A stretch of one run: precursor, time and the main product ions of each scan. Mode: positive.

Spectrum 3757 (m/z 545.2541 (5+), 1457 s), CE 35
627.230, 100; 631.683, 86; 622.647, 24; 1978.796, 12; 1982.111, 10; 780.992, 8; 1983.284, 6; 786.796, 6; 1979.510, 6; 1958.028, 6; 1886.395, 5; 1962.772, 5; 1963.596, 4; 1948.495, 4; 1802.572, 4; 1997.959, 3; 201.067, 3; 618.222, 3

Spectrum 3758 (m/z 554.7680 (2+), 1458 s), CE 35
887.474, 100; 943.458, 44; 537.070, 34; 444.502, 31; 905.566, 29; 702.547, 19; 545.738, 17; 743.435, 15; 203.971, 14; 872.397, 13; 944.427, 13; 472.450, 12; 751.343, 9; 962.382, 9; 481.972, 8; 604.380, 7; 752.205, 6; 505.049, 6

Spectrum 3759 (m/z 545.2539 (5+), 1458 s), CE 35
627.231, 100; 631.755, 64; 1997.784, 25; 1972.144, 23; 622.989, 22; 1992.916, 19; 1889.635, 18; 1946.522, 14; 1973.131, 13; 1971.180, 12; 1966.894, 12; 1985.824, 10; 502.213, 10; 1938.810, 10; 1983.688, 9; 1913.878, 9; 1923.191, 8; 1977.921, 7

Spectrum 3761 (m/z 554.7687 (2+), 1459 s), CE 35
887.390, 100; 905.483, 38; 472.586, 33; 943.493, 31; 545.864, 25; 444.416, 22; 702.435, 22; 204.074, 22; 751.353, 18; 537.142, 17; 944.365, 12; 961.570, 12; 872.599, 9; 481.464, 9; 752.335, 7; 528.298, 7; 743.572, 7; 505.160, 5

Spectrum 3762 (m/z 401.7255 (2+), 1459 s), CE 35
559.454, 100; 504.316, 100; 299.188, 67; 244.146, 57; 393.089, 35; 656.489, 11; 505.172, 10; 560.286, 10; 379.474, 7; 281.401, 6; 332.173, 6; 147.150, 5; 472.100, 5; 245.363, 5; 226.988, 5; 385.229, 5; 341.198, 5; 300.427, 4

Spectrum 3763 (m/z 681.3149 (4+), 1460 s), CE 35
841.904, 100; 835.839, 42; 631.844, 23; 627.220, 13; 1979.309, 11; 836.607, 10; 1980.525, 8; 1999.821, 6; 1998.913, 6; 1969.442, 5; 829.651, 5; 843.020, 4; 1995.726, 4; 822.819, 4; 1923.673, 4; 1943.579, 3; 1888.896, 3; 1987.248, 3

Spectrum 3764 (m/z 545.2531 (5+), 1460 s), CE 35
627.231, 100; 631.653, 80; 622.925, 23; 1992.009, 15; 502.053, 11; 1902.826, 9; 1966.469, 8; 1918.260, 7; 1986.150, 6; 1988.150, 6; 780.832, 5; 1995.990, 5; 1988.872, 5; 1913.945, 4; 1981.843, 4; 200.950, 4; 1951.847, 4; 1905.802, 4

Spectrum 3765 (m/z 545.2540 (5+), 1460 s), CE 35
627.224, 100; 631.739, 62; 1961.219, 36; 622.668, 33; 1946.298, 23; 1966.703, 19; 1970.300, 14; 1959.147, 11; 1990.530, 10; 611.329, 9; 628.102, 9; 1978.758, 8; 1843.991, 8; 1993.443, 7; 780.736, 7; 1947.304, 7; 1952.384, 7; 200.938, 7

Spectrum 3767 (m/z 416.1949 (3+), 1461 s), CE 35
495.464, 100; 390.306, 48; 330.781, 14; 450.231, 13; 240.073, 10; 422.315, 4; 404.633, 4; 391.235, 3; 223.151, 2; 241.104, 2; 493.984, 2; 395.727, 2; 623.481, 2

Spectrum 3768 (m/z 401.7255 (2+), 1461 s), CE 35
504.262, 100; 559.377, 96; 299.198, 74; 244.127, 53; 392.777, 16; 656.495, 10; 393.529, 8; 560.402, 7; 281.295, 5; 603.311, 4; 147.037, 3; 378.368, 3; 389.285, 3; 383.217, 3; 492.349, 3; 472.470, 3; 282.219, 3; 331.909, 2

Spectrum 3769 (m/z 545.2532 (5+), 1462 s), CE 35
627.218, 100; 631.698, 77; 1994.190, 43; 622.728, 21; 1929.758, 17; 1966.727, 8; 1928.204, 7; 1980.800, 7; 1947.223, 7; 1995.350, 7; 1991.570, 7; 1977.021, 6; 786.802, 5; 1902.576, 5; 1988.263, 5; 1975.571, 5; 632.533, 5; 1997.178, 4

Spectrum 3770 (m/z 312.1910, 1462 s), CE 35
197.037, 100; 213.070, 39; 169.038, 11

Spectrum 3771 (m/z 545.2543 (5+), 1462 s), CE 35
627.206, 100; 631.729, 79; 1958.783, 28; 622.710, 25; 1859.027, 17; 1984.815, 9; 1965.177, 6; 780.683, 6; 1955.103, 6; 1993.125, 5; 1996.969, 5; 1995.080, 5; 1987.387, 4; 1854.823, 4; 1985.976, 3; 786.690, 3; 1923.394, 3; 1960.544, 3

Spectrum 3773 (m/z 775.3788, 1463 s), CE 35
559.294, 100; 541.312, 74; 560.301, 27; 542.329, 25; 561.293, 14; 523.307, 12; 757.399, 8; 490.181, 7; 531.367, 5; 524.400, 4; 758.370, 4; 514.380, 4; 345.093, 3; 562.362, 3; 513.347, 3; 532.355, 3; 470.244, 2; 656.367, 2

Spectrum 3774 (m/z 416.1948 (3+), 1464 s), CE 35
495.466, 100; 390.352, 60; 240.079, 15; 330.753, 14; 450.208, 13; 404.466, 6; 422.119, 2; 303.711, 2; 486.518, 2

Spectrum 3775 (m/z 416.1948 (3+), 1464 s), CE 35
495.497, 100; 390.385, 56; 240.092, 16; 450.158, 16; 330.728, 13; 404.641, 9; 496.498, 5; 451.244, 3; 391.394, 3; 422.175, 3; 623.467, 2

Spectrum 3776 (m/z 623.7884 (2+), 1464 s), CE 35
614.914, 100; 615.550, 58; 989.658, 22; 990.638, 17; 550.639, 16; 606.556, 9; 541.475, 8; 495.544, 5; 422.310, 4; 984.645, 4; 1099.617, 4; 560.003, 3; 503.332, 3; 846.279, 3; 501.829, 3; 892.316, 3; 619.506, 2; 602.326, 2

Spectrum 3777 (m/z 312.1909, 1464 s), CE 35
197.083, 100; 213.126, 30; 169.086, 14; 115.922, 3

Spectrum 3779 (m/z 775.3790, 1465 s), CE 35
559.338, 100; 541.333, 68; 560.322, 45; 542.297, 34; 561.342, 9; 523.268, 8; 531.338, 7; 524.290, 7; 562.409, 7; 757.409, 6; 532.438, 4; 452.079, 4; 345.064, 4; 496.040, 3; 346.309, 3; 758.320, 3; 490.337, 3; 711.510, 2

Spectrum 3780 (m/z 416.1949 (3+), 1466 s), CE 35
495.417, 100; 390.345, 64; 240.023, 17; 450.129, 17; 330.644, 14; 404.643, 8; 422.130, 3; 447.015, 2; 623.377, 2

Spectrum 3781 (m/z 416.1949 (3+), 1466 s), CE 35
495.527, 100; 390.419, 73; 240.115, 19; 450.151, 18; 404.738, 12; 330.758, 8; 391.336, 5; 446.986, 4; 496.483, 4; 451.324, 3; 422.105, 2; 623.464, 2

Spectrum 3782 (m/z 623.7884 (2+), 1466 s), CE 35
615.093, 100; 550.429, 16; 989.554, 16; 606.125, 11; 541.490, 8; 495.361, 7; 559.697, 6; 984.686, 5; 495.978, 5; 990.673, 4; 838.454, 4; 966.621, 4; 564.167, 4; 967.743, 3; 551.275, 3

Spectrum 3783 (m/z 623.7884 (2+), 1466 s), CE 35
615.078, 100; 615.914, 18; 550.697, 16; 989.573, 15; 495.571, 11; 541.707, 8; 990.708, 7; 606.706, 6; 984.708, 4; 551.553, 3; 991.582, 2; 263.109, 2; 559.583, 2; 605.814, 2

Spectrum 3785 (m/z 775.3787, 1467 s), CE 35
559.301, 100; 541.303, 93; 560.296, 40; 542.293, 32; 523.276, 16; 561.308, 12; 531.333, 10; 757.349, 8; 490.185, 7; 524.308, 7; 562.430, 5; 514.240, 4; 758.537, 4; 345.176, 4; 532.307, 4; 452.156, 3; 656.389, 3; 513.289, 3

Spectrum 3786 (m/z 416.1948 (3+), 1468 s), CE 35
495.528, 100; 390.383, 65; 450.192, 16; 240.137, 15; 330.626, 12; 404.566, 8; 496.441, 5; 303.900, 3; 451.193, 3; 391.476, 2; 623.415, 2

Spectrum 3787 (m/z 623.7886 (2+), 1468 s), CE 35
614.955, 100; 615.560, 39; 989.592, 20; 495.429, 13; 550.401, 12; 541.665, 11; 990.735, 8; 727.404, 6; 606.613, 4; 551.048, 4; 842.477, 4; 856.646, 4; 838.505, 3; 559.401, 3; 493.099, 3; 839.523, 3; 967.552, 3; 263.167, 2

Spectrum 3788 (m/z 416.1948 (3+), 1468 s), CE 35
495.543, 100; 390.416, 71; 450.152, 17; 240.029, 16; 330.830, 13; 496.386, 11; 404.728, 9; 391.369, 6; 451.280, 5; 241.143, 3; 623.350, 3; 422.144, 2; 303.870, 2

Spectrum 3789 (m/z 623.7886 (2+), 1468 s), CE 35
614.954, 100; 615.597, 58; 550.687, 19; 989.549, 18; 541.509, 13; 495.579, 12; 990.652, 10; 606.109, 6; 542.417, 5; 727.613, 5; 496.560, 4; 856.624, 4; 477.563, 4; 559.707, 3; 991.783, 3; 607.371, 3; 839.535, 2; 515.532, 2

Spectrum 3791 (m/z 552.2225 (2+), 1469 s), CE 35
503.484, 100; 957.469, 88; 494.620, 46; 700.294, 32; 958.490, 32; 829.363, 30; 543.466, 23; 404.259, 16; 534.523, 12; 479.256, 11; 275.204, 9; 602.437, 8; 485.861, 8; 258.141, 7; 701.468, 7; 386.421, 6; 859.561, 5; 495.441, 5

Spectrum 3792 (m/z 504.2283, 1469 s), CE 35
353.271, 100; 486.146, 73; 262.149, 35; 371.253, 17; 244.134, 9; 468.225, 9; 245.141, 7; 469.302, 6; 492.449, 4; 495.806, 3; 225.164, 2; 443.750, 2

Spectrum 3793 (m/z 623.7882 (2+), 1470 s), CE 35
615.163, 100; 989.629, 14; 615.958, 12; 551.252, 11; 541.528, 8; 495.552, 7; 606.466, 7; 550.363, 7; 990.615, 6; 559.382, 5; 838.556, 4; 605.793, 3; 984.780, 3

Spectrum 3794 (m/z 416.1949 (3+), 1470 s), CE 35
495.582, 100; 390.418, 60; 450.097, 15; 240.025, 14; 404.847, 12; 330.797, 9; 496.437, 8; 391.346, 5; 451.115, 4; 422.071, 4

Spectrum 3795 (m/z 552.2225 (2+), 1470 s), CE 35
503.485, 100; 957.457, 62; 543.613, 48; 700.323, 41; 494.563, 35; 958.419, 34; 829.398, 33; 404.337, 24; 495.463, 14; 534.840, 11; 479.506, 10; 701.489, 10; 830.411, 10; 602.323, 7; 275.085, 7; 959.277, 6; 387.298, 5; 859.611, 5

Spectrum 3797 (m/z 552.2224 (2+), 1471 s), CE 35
503.500, 100; 957.436, 73; 494.655, 37; 829.332, 28; 700.308, 27; 958.464, 22; 404.253, 18; 543.269, 17; 535.378, 10; 701.338, 9; 534.630, 8; 830.390, 8; 543.936, 7; 495.343, 7; 859.557, 6; 387.184, 6; 602.306, 6; 275.114, 5

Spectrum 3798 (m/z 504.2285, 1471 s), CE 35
353.183, 100; 486.168, 59; 262.106, 35; 491.853, 27; 371.186, 23; 244.108, 14; 469.488, 12; 468.299, 10; 482.189, 5; 443.708, 5; 432.394, 4; 245.134, 3; 209.217, 3

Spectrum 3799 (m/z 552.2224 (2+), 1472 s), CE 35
503.468, 100; 957.413, 70; 958.447, 37; 700.277, 35; 543.958, 29; 495.068, 27; 543.297, 22; 829.286, 21; 404.224, 19; 534.758, 11; 830.397, 11; 386.163, 8; 535.410, 8; 959.512, 8; 494.310, 7; 701.267, 7; 479.306, 6; 275.052, 5

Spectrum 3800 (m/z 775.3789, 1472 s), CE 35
560.265, 100; 542.296, 98; 561.330, 44; 559.252, 36; 541.247, 35; 543.309, 33; 562.353, 15; 524.313, 14; 758.349, 12; 759.527, 12; 532.403, 11; 523.202, 8; 525.354, 6; 514.276, 6; 563.185, 5; 471.679, 3; 658.083, 3; 712.637, 3

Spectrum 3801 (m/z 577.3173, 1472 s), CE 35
460.197, 100; 442.189, 41; 559.306, 14; 424.162, 12; 541.353, 11; 528.541, 8; 371.278, 7; 361.275, 7; 325.109, 5; 415.366, 4; 389.070, 4; 406.167, 3; 523.406, 3; 468.418, 2; 341.260, 2; 290.037, 2; 414.194, 2; 498.269, 2

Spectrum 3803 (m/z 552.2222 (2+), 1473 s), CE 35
503.452, 100; 957.466, 95; 494.846, 45; 829.336, 38; 700.380, 30; 958.555, 29; 543.854, 19; 534.807, 18; 404.282, 18; 543.231, 13; 535.562, 13; 275.216, 10; 386.287, 9; 701.385, 9; 387.172, 9; 602.449, 9; 859.475, 5; 517.781, 5

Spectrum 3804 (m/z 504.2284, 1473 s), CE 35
353.142, 100; 486.342, 53; 262.075, 29; 371.172, 15; 468.279, 14; 485.691, 12; 245.128, 10; 244.280, 8; 469.272, 5; 426.028, 5; 491.666, 4; 432.298, 4

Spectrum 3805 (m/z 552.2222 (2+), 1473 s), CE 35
503.443, 100; 957.385, 86; 495.030, 37; 958.490, 35; 700.288, 32; 543.678, 31; 829.368, 27; 404.211, 16; 494.252, 13; 830.408, 12; 534.813, 8; 701.426, 8; 479.248, 7; 602.470, 7; 535.447, 6; 859.656, 6; 504.420, 5; 258.041, 4

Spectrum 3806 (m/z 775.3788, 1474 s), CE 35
542.283, 100; 561.276, 97; 560.264, 90; 543.352, 88; 541.348, 49; 759.318, 41; 559.290, 39; 532.357, 16; 524.396, 15; 525.350, 13; 562.443, 10; 523.266, 10; 395.042, 9; 563.377, 9; 533.127, 8; 569.268, 7; 674.220, 6; 346.030, 6

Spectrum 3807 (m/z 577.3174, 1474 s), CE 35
460.184, 100; 442.242, 39; 424.276, 16; 559.590, 14; 558.983, 13; 541.322, 11; 432.216, 6; 389.061, 5; 371.150, 5; 406.137, 5; 377.334, 4; 523.362, 3; 407.035, 2; 343.324, 2; 480.051, 2

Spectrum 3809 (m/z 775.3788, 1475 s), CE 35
559.243, 100; 541.319, 94; 523.260, 20; 561.219, 15; 757.488, 13; 531.392, 8; 513.195, 5; 345.274, 4; 490.302, 4; 656.493, 3; 514.301, 3; 711.514, 2; 739.589, 2; 496.313, 2; 470.221, 2

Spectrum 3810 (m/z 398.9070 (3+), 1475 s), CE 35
475.070, 100; 548.404, 57; 387.186, 44; 549.023, 28; 524.623, 22; 465.995, 21; 539.427, 19; 540.101, 14; 219.149, 12; 515.629, 11; 393.049, 8; 247.094, 6; 287.516, 5; 302.874, 4; 506.925, 4; 381.022, 4; 383.977, 4; 530.447, 3

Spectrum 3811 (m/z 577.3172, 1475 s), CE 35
460.295, 100; 442.101, 39; 424.255, 21; 559.309, 18; 541.334, 16; 371.233, 10; 523.320, 9; 432.219, 8; 389.273, 7; 361.215, 6; 514.332, 3; 406.121, 3; 359.340, 2

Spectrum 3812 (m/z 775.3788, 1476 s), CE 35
560.335, 100; 542.339, 70; 559.330, 57; 561.364, 45; 543.362, 42; 541.343, 34; 759.171, 17; 523.386, 17; 524.361, 15; 758.314, 11; 658.361, 8; 562.398, 8; 587.326, 8; 346.151, 8; 525.359, 7; 563.586, 7; 640.316, 7; 490.385, 6

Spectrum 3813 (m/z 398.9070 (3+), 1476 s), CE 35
475.114, 100; 548.683, 98; 387.239, 48; 539.675, 31; 466.127, 22; 524.620, 22; 515.590, 13; 393.104, 13; 247.072, 10; 476.113, 10; 549.506, 9; 219.135, 8; 540.543, 4; 457.042, 4; 591.381, 3; 530.368, 3; 302.759, 3; 525.488, 3

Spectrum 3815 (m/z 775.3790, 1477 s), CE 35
559.234, 100; 541.300, 89; 523.303, 14; 561.237, 13; 757.529, 9; 531.256, 8; 490.229, 5; 656.501, 3; 452.146, 3; 513.156, 3; 440.210, 2; 345.067, 2; 711.495, 2

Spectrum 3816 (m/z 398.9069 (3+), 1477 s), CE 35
475.042, 100; 548.592, 80; 387.204, 34; 539.637, 26; 524.385, 15; 515.574, 14; 465.966, 12; 219.139, 9; 247.036, 8; 525.061, 7; 393.025, 4; 604.531, 4; 360.385, 3; 473.971, 3; 302.939, 3; 573.513, 3; 383.944, 3; 147.994, 3

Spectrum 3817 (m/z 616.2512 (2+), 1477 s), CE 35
567.463, 100; 957.403, 68; 558.806, 57; 1085.590, 40; 829.324, 19; 700.353, 14; 516.566, 11; 827.961, 11; 607.187, 10; 532.344, 10; 1086.383, 9; 701.554, 7; 404.289, 7; 599.284, 6; 958.469, 6; 543.643, 6; 551.332, 5; 571.697, 5

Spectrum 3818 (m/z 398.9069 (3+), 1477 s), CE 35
475.075, 100; 548.690, 92; 387.280, 47; 539.602, 33; 393.097, 25; 524.572, 18; 466.168, 16; 515.724, 13; 549.535, 10; 247.115, 9; 219.050, 9; 476.015, 9; 287.220, 7; 384.118, 5; 604.313, 5; 540.594, 4; 525.478, 4; 381.257, 4

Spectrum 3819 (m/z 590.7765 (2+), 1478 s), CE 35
582.511, 100; 509.489, 78; 832.466, 47; 581.737, 43; 508.479, 41; 573.258, 38; 946.567, 27; 833.584, 18; 573.887, 16; 501.064, 12; 499.665, 11; 331.305, 11; 791.626, 11; 920.544, 9; 929.598, 8; 550.669, 8; 564.725, 8; 518.503, 7

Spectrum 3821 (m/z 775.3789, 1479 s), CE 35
559.349, 100; 541.331, 95; 523.261, 13; 561.303, 12; 757.442, 12; 531.362, 7; 490.178, 4; 513.329, 4; 470.162, 3; 711.462, 3; 514.269, 3; 345.153, 3; 452.124, 3; 496.357, 2

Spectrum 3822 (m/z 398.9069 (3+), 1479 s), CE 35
475.019, 100; 548.653, 98; 387.142, 37; 539.644, 30; 466.034, 28; 524.448, 12; 515.518, 9; 247.060, 8; 219.130, 8; 393.142, 6; 287.435, 4; 516.261, 4; 457.171, 3; 549.583, 3; 360.672, 3; 525.095, 3; 378.661, 3; 387.820, 3

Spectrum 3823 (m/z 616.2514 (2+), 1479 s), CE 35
567.394, 100; 1085.498, 74; 558.718, 62; 957.463, 40; 829.428, 34; 700.317, 22; 607.770, 18; 1086.544, 17; 568.129, 15; 828.145, 11; 404.242, 11; 598.750, 11; 599.589, 10; 274.752, 10; 559.455, 10; 494.432, 9; 258.147, 9; 516.442, 8

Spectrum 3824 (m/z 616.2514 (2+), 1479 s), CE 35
567.531, 100; 1085.437, 43; 957.434, 27; 1086.498, 25; 829.309, 22; 558.772, 21; 599.394, 18; 700.261, 16; 608.018, 12; 958.541, 12; 607.344, 10; 559.430, 8; 830.407, 7; 532.177, 6; 602.317, 6; 403.263, 6; 828.280, 5; 543.521, 5

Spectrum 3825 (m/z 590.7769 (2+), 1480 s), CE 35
582.231, 100; 509.549, 61; 508.695, 36; 573.531, 35; 832.456, 29; 946.599, 27; 582.925, 19; 920.606, 17; 517.979, 14; 929.512, 9; 947.465, 9; 465.350, 9; 733.477, 8; 833.455, 8; 492.345, 8; 390.119, 8; 850.625, 7; 921.549, 7

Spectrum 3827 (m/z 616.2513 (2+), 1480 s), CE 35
567.481, 100; 1085.520, 55; 558.738, 41; 957.456, 36; 599.029, 23; 700.249, 21; 829.371, 20; 958.480, 11; 1086.463, 10; 828.297, 10; 532.337, 8; 514.289, 7; 275.233, 7; 494.344, 6; 607.620, 6; 386.345, 6; 602.428, 6; 987.499, 6

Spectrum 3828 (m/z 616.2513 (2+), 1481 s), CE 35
567.598, 100; 1085.485, 47; 957.541, 23; 607.688, 23; 1086.543, 22; 700.291, 21; 558.815, 20; 829.317, 15; 599.468, 13; 958.542, 13; 559.506, 11; 830.445, 9; 828.317, 8; 532.298, 8; 404.391, 6; 558.194, 6; 987.496, 6; 403.191, 6

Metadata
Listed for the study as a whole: food metagenome, blank sample
MS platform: LTQ-FT (Thermo Fisher Scientific)
Sample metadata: organism: food metagenome; food: Yogurt
Project: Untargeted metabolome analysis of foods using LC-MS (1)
